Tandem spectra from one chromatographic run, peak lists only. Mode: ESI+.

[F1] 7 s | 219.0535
54.9852;5
71.9504;2
98.9717;100
99.0010;1
158.9896;22
159.0260;39

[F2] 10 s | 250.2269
55.0537;1
83.0837;9
88.0708;6
88.1089;13
100.1084;100
108.0755;17
123.0803;7
124.0818;54
125.0631;9
149.0637;7
166.0532;22
166.0906;13
166.1265;69
167.1317;8
167.1465;16
191.1467;3
208.0996;20
208.1192;9
208.1348;26
208.1699;95

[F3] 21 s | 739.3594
155.0627;36
173.0728;33
217.0971;63
345.1376;20
359.1089;22
363.9159;12
389.1581;24
433.1881;67
461.1638;97
503.1827;16
519.1619;17
543.1594;30
561.1791;46
603.1805;38
621.1883;100
649.2744;45
679.1267;32
679.1586;38
679.1985;25
693.2996;20
721.2133;40
722.2712;41

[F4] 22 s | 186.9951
104.9929;100
112.8954;24
186.9947;43

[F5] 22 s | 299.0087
96.9215;5
98.9194;10
112.8950;62
114.8938;11
116.8923;83
118.8938;23
135.0025;100
166.9489;61
187.0075;46
201.0768;22
217.0063;58
238.8824;40
299.0084;68

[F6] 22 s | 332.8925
114.8927;2
136.9392;100
168.9531;2
234.1873;2
234.9169;83
275.0656;5
332.8950;31

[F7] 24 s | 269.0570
104.9932;30
112.8954;11
186.9955;36
208.9366;5
209.1239;3
250.9852;1
269.0567;100

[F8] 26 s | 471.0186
114.9006;1
136.9417;4
176.8783;1
218.9421;2
290.9037;1
291.0436;11
307.0140;100
373.0434;5
389.0161;12
471.0192;40

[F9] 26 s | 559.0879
176.8751;2
234.9287;1
280.9354;1
291.0391;14
294.8729;1
294.9269;2
307.0141;88
334.9098;1
350.8933;1
356.9011;1
378.9439;3
394.8931;1
394.9138;3
498.9370;2
559.0897;100

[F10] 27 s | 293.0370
98.9202;3
112.8982;21
136.9349;2
293.0398;100

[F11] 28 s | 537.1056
291.0391;16
307.0146;100
425.1456;5
439.0784;5
454.9216;4
455.0375;11
492.9126;8
537.1050;13

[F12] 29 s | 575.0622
176.8750;2
307.0131;100
394.9021;21
416.8661;11
425.1355;7
468.9429;6
470.9338;8

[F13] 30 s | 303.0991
94.9280;29
122.9229;2
136.9352;4
136.9423;11
138.9385;29
138.9619;8
144.9201;6
204.9239;7
258.9332;16
303.0964;100

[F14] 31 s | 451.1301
177.1080;10
395.1019;5
406.9670;16
433.1635;16
434.1643;16
434.2076;22
451.1344;100

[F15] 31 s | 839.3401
425.1364;32
453.1672;100
839.3405;11

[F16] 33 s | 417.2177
91.0525;1
92.0596;2
107.0847;2
108.0924;1
111.0442;1
115.0575;1
117.0709;2
118.0679;1
119.0850;64
120.0888;43
121.0919;12
133.0594;1
134.0645;1
135.0797;5
136.0814;3
137.0826;2
282.1330;1
356.9523;2
399.1955;1
417.2149;100

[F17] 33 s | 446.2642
59.0631;44
60.0839;4
69.0347;6
93.0682;5
105.0694;22
111.0420;6
119.0837;30
129.0529;2
133.0623;11
189.0822;3
281.1348;13
385.0950;7
387.1723;4
387.1884;11
415.2193;11
429.1258;8
429.1908;100
429.2155;10

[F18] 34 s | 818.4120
105.0707;2
119.0856;12
135.0805;3
267.1231;2
281.1376;6
295.1199;1
387.1797;27
397.1983;2
404.2081;13
415.2111;100
432.2385;43
818.4074;24

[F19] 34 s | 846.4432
119.0857;13
135.0804;5
281.1381;10
295.1182;3
397.2012;3
415.2104;100
432.2376;48
846.4418;19

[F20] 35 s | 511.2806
96.9207;1
97.0768;12
437.1957;13
453.1678;100
511.2754;16

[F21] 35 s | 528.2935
83.0497;4
114.0654;1
114.0895;1
119.0844;41
135.0806;10
206.0131;3
260.0204;15
281.1436;2
304.0533;6
327.2075;4
394.0743;13
394.1009;2
415.2111;54
454.1737;7
468.1277;30
468.1449;21
528.2935;100

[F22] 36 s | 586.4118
171.1518;4
172.1055;4
172.1532;2
172.2079;4
177.1097;1
225.1082;2
239.1246;2
239.1530;1
272.1493;3
299.1382;88
300.1432;100
371.2297;9
415.2085;8
437.1842;5
455.1791;3
586.4072;8

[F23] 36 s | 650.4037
86.0985;4
119.0868;7
219.1741;65
235.1831;59
236.1406;4
236.1806;39
236.1988;7
236.2209;4
415.2075;37
415.2279;6
437.1953;24
454.1701;16
650.4009;100

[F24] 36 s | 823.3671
409.1630;21
416.2217;1
437.1939;100
453.1682;2
823.3672;23

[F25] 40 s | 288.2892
57.0717;2
58.0682;2
81.0742;2
83.0873;2
85.0673;2
85.1038;2
95.0887;3
107.0870;2
120.1008;2
123.1158;4
127.1119;4
135.1154;3
151.1093;2
185.1176;2
207.2105;3
214.2555;3
217.1941;8
225.2194;2
235.2039;7
253.2159;63
271.2290;10
288.2895;100

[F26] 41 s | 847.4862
119.0864;15
120.0894;4
135.0812;4
281.1393;9
282.1433;4
295.1183;2
296.1213;1
397.2010;2
398.2043;2
415.2117;100
416.2162;98
432.2386;39
433.2427;38

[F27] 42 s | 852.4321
437.1935;100
438.1978;95

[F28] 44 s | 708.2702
119.0824;5
129.0704;1
160.9681;6
275.0417;3
276.0485;6
277.0359;58
294.0598;9
294.0779;2
415.2122;19
437.1763;6
437.2102;4
438.1935;4
453.1567;7
453.1750;8
455.1674;3
588.0961;1
708.2662;100

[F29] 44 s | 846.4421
119.0861;11
135.0808;4
281.1390;8
295.1177;2
397.2011;2
415.2110;100
432.2379;28
846.4414;12

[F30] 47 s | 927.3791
319.0890;1
379.1049;2
437.1921;2
453.1607;23
455.1713;1
513.1799;100
867.3616;50
927.3826;55

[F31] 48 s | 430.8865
98.9848;31
119.0880;3
133.0646;23
133.1018;2
134.0725;4
208.9511;19
210.9492;12
263.1243;2
279.1187;11
279.1279;2
280.1104;4
280.1281;3
318.9272;24
320.9165;18
349.3132;3
395.1971;5
395.2854;12
413.1869;3
413.2016;11
414.1952;14
415.2069;3
430.8878;100

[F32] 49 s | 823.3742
407.1849;5
408.1883;6
409.1688;39
437.1924;100
438.1960;7
439.1915;5
439.2098;3
453.1682;11
454.1716;5
455.1652;14
823.3773;58

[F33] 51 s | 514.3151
55.0580;1
83.0873;5
100.1137;50
119.0863;19
133.0651;1
135.0806;5
281.1391;4
295.1217;1
397.2008;1
415.2128;39
454.1605;2
512.6788;1
514.3162;100

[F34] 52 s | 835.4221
287.1474;3
419.1871;1
420.1805;1
420.2183;2
421.2180;100
437.1931;36
453.1636;1
835.4153;51

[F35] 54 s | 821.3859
407.1329;1
407.1818;100
423.1585;2
437.1900;97
438.1954;1
453.1651;14
479.2329;2
761.2907;1
821.3881;38

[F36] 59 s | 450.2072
100.1144;6
119.0852;34
135.0840;4
151.0153;1
187.1149;1
256.9664;2
261.9915;2
293.0344;2
320.9156;4
322.9178;5
349.0935;10
351.2071;5
389.9770;5
393.0957;4
394.0889;11
394.1106;2
404.3586;2
405.1540;7
432.8775;6
432.9151;2
433.1755;100
450.2119;35

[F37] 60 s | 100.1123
53.0433;4
55.0578;100
83.0878;82
100.1145;76

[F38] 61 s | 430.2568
88.0756;28
88.1140;27
100.1137;51
105.0716;4
119.0909;6
133.0655;88
173.0945;5
251.1292;77
261.1176;24
279.1217;47
357.1442;29
395.1794;23
413.2014;100
413.2231;35

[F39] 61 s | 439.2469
100.1145;10
101.1119;47
119.0852;100
133.0579;8
133.0690;23
211.1121;5
214.9498;35
258.9543;16
261.1134;54
370.1367;19
439.2462;14

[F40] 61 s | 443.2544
59.0626;22
100.1123;12
119.0819;6
214.9292;8
216.9577;3
263.1185;12
263.1285;16
264.1245;17
322.9910;7
398.2097;46
443.2538;100

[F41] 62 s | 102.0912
53.0035;1
56.0656;2
58.0669;6
60.0473;100
60.0844;11
74.0977;3
102.0933;94

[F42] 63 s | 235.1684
57.0742;5
85.0656;2
101.0545;5
105.0699;1
156.0933;4
156.9665;6
171.1145;2
179.1087;40
207.1720;14
218.1159;12
235.1718;100

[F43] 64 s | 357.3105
59.0635;34
88.0794;4
88.1138;25
89.0850;9
89.1136;6
129.0603;5
129.0740;3
133.0976;3
227.0510;10
228.0504;40
283.1096;7
284.1132;15
340.1701;100
340.2679;13
357.3150;45

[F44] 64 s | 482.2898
100.1126;100
195.0405;17
383.3376;24
411.3264;25
447.3395;9
465.1742;9
465.2655;9
465.3588;100
465.3875;26

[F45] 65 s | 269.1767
80.9722;4
82.9776;7
82.9849;1
98.9850;95
99.9875;4
100.9879;100
139.0814;2
153.1099;3
155.0459;5
156.0505;15
157.0523;23
211.1050;4
212.1131;9
213.1149;37
269.1802;54

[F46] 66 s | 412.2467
55.0615;3
81.0704;2
83.0878;8
100.1124;100
133.0584;2
133.0642;5
149.0272;6
199.1151;3
245.1123;5
247.9356;5
311.1875;2
359.3049;9
371.1526;2
371.1703;4
377.3069;22
412.2460;94

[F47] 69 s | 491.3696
59.0651;9
124.9995;18
166.0652;42
184.0704;61
333.0789;13
387.2537;34
431.2548;44
473.3680;73
491.3658;100

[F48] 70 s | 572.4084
86.0934;5
100.1104;11
101.1108;4
113.0953;5
119.0827;9
184.0733;100
212.2311;6
219.1749;77
239.1651;7
305.1224;3
306.1267;13
306.2459;63
462.2094;6
473.2868;6
501.3899;3
519.3900;20
537.3112;13
555.2662;14
572.4005;48

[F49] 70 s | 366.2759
55.0563;3
83.0876;11
88.0777;19
88.1137;33
98.9850;27
100.1129;87
104.1097;1
155.0471;9
211.1115;12
267.1702;29
279.0927;6
349.2939;1
366.2767;100

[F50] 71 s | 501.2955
59.0640;21
119.0823;1
120.0908;2
419.1817;12
456.2713;1
501.2953;100

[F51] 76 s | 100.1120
53.0417;4
54.8919;1
55.0575;100
83.0878;70
100.1145;69

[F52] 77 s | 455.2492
59.0638;26
100.1109;3
119.0846;24
455.2489;100

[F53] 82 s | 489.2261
59.0629;23
105.0706;5
119.0505;3
223.0411;6
489.2257;100

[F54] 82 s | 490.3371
59.0627;4
70.0680;2
88.0772;24
88.1138;100
100.1106;2
403.2288;2
431.1590;1
431.1730;2
473.2745;1
473.3160;2

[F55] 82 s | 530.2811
55.0570;1
83.0885;3
88.1134;1
100.1138;38
103.0380;2
105.0671;1
119.0839;1
147.1229;1
157.0460;1
189.1687;1
201.1561;2
203.1854;2
243.0174;1
244.0597;1
269.2245;1
281.2539;1
389.2694;21
431.1746;9
477.3884;2
518.3104;1
528.5886;1
530.2811;100

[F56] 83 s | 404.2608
111.0082;18
112.0111;7
129.0189;100
130.0220;33
139.0028;59
140.0059;28
157.0137;41
158.0161;17
185.0813;84
186.0849;72
213.0755;15
214.0792;15
217.0355;22
218.0385;16
259.1534;24
260.1572;50
270.1432;12
273.0977;17
274.1013;28
329.1595;20
330.1631;74
362.2257;41

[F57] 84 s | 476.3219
74.0980;47
147.1151;2
223.0546;4
225.0691;2
243.0210;3
356.2266;2
364.1769;2
375.1151;6
393.2422;3
419.0925;8
431.1705;100
435.1189;21
441.3129;2
459.2973;2
459.3276;2
476.3217;89

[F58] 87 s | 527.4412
59.0632;24
113.0911;2
113.1008;3
125.1030;6
219.1724;7
426.1996;3
527.4447;100

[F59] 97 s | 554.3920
104.1068;3
184.0730;15
478.3300;7
496.3404;100
554.3940;12

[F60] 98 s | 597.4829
59.0628;19
100.1145;4
104.1071;15
184.0742;14
185.0791;4
219.1789;3
343.1905;3
477.2224;6
479.3372;3
496.3428;68
496.3715;4
497.0894;2
497.3409;50
498.3444;100
522.3436;3
534.2671;3
535.2861;34
537.2656;6
537.3250;3
579.4349;9
580.1730;15
580.1915;3

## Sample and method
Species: Homo sapiens
Sample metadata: treatment: peak exercise; material: plasma; method: reversed-phase LC-MS, positive mode, QTOF; clinical group: scleroderma with PAH
Dataset: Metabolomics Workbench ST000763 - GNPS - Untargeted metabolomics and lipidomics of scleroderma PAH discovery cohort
